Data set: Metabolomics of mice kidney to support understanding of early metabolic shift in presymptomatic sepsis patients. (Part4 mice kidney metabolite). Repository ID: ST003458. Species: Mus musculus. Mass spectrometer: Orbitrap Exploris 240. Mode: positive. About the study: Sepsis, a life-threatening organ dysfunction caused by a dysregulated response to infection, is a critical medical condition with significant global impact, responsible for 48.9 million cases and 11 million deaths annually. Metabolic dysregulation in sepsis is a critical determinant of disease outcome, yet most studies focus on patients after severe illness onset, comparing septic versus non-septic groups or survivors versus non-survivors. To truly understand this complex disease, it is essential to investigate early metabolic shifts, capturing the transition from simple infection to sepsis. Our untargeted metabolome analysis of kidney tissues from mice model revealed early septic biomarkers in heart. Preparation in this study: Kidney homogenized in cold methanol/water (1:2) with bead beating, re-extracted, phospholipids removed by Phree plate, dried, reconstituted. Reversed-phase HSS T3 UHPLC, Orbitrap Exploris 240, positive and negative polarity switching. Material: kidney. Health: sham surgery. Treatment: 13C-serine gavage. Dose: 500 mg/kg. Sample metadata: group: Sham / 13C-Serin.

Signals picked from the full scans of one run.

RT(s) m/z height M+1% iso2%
526 249.185 3.0e6 19 -
528 101.096 5.6e6 - -
529 430.346 3.1e8 28 5
529 842.659 1.4e8 55 16
529 825.633 3.9e7 55 17
529 377.299 3.6e7 29 4
529 87.080 3.1e7 - -
529 847.615 2.6e7 54 16
529 435.302 1.3e7 27 5
529 359.288 1.0e7 27 6
529 395.309 8.3e6 22 4
529 358.282 6.7e6 - -
529 93.630 6.3e6 - -
529 202.078 3.9e6 14 -
529 93.741 3.3e6 - -
529 841.654 2.7e6 - -
529 879.551 2.0e6 55 24
529 467.239 2.0e6 25 -
529 863.587 1.8e6 60 -
529 540.269 1.7e6 45 -
529 429.340 2.9e6 - -
530 72.081 5.1e6 - -
530 783.553 1.8e6 54 -
530 315.301 1.8e6 23 -
531 331.248 1.3e7 20 2
531 101.096 5.5e6 - -
531 371.241 1.8e7 20 3
531 313.144 7.6e6 21 -
531 91.054 4.0e6 7 -
532 205.086 5.1e6 13 -
533 149.023 7.7e6 10 -
533 163.039 1.7e6 9 -
533 279.159 6.5e6 17 -
533 244.227 5.6e6 14 -
535 361.222 1.8e6 19 -
536 259.190 5.0e6 14 -
537 200.201 1.1e7 12 -
537 389.112 3.3e6 32 18
537 297.083 3.0e6 - -
539 149.023 1.7e7 9 -
539 279.159 1.3e7 17 2
539 205.086 1.3e7 13 -
539 163.039 4.2e6 9 -
539 301.141 3.8e6 16 -
541 185.117 2.2e6 11 -
543 297.204 3.0e6 18 -
544 87.080 2.8e7 - -
544 366.285 1.0e7 20 3
544 257.211 4.0e6 16 -
544 191.086 2.5e6 17 -
544 380.301 1.9e6 25 -
544 233.190 1.9e6 19 -
545 371.240 7.9e7 19 3
545 331.248 4.1e7 20 3
545 349.259 1.3e7 21 2
545 387.215 4.5e6 20 6
546 101.096 5.1e6 - -
548 416.368 2.2e6 32 -
549 87.080 2.9e7 - -
550 440.268 2.1e6 27 -
550 443.205 1.9e6 17 -
550 336.311 1.8e6 - -
552 87.080 2.9e7 - -
552 788.094 2.5e6 - -
554 746.669 2.7e6 - -
554 746.721 2.0e6 47 30
554 834.393 1.8e6 29 -
555 87.080 2.9e7 - -
555 787.927 3.4e6 17 -
555 787.983 3.1e6 - -
555 788.039 2.8e6 29 -
555 746.563 2.8e6 21 -
555 834.216 2.7e6 14 -
555 709.235 2.2e6 - -
555 834.157 1.9e6 - -
556 399.236 4.1e6 23 -
556 746.511 3.3e6 - -
556 460.294 3.0e6 26 -
556 380.337 2.8e6 24 -
556 787.871 2.8e6 - -
556 746.458 2.6e6 - -
556 834.275 2.3e6 19 -
556 834.334 2.3e6 32 -
556 709.386 2.2e6 - -
556 886.354 2.0e6 15 -
556 886.292 1.7e6 - -
556 297.204 5.0e7 17 2
556 257.211 2.5e7 15 -
556 275.222 1.7e7 17 -
556 746.616 3.1e6 - -
556 571.418 2.6e6 31 -
556 313.178 2.4e6 17 -
556 183.174 2.2e6 - -
556 359.243 2.1e6 - -
556 787.816 1.8e6 91 -
556 746.405 1.7e6 - -
556 834.569 1.7e6 - -
556 747.773 1.7e6 - -
557 709.336 2.5e6 27 20
557 709.285 2.1e6 - -
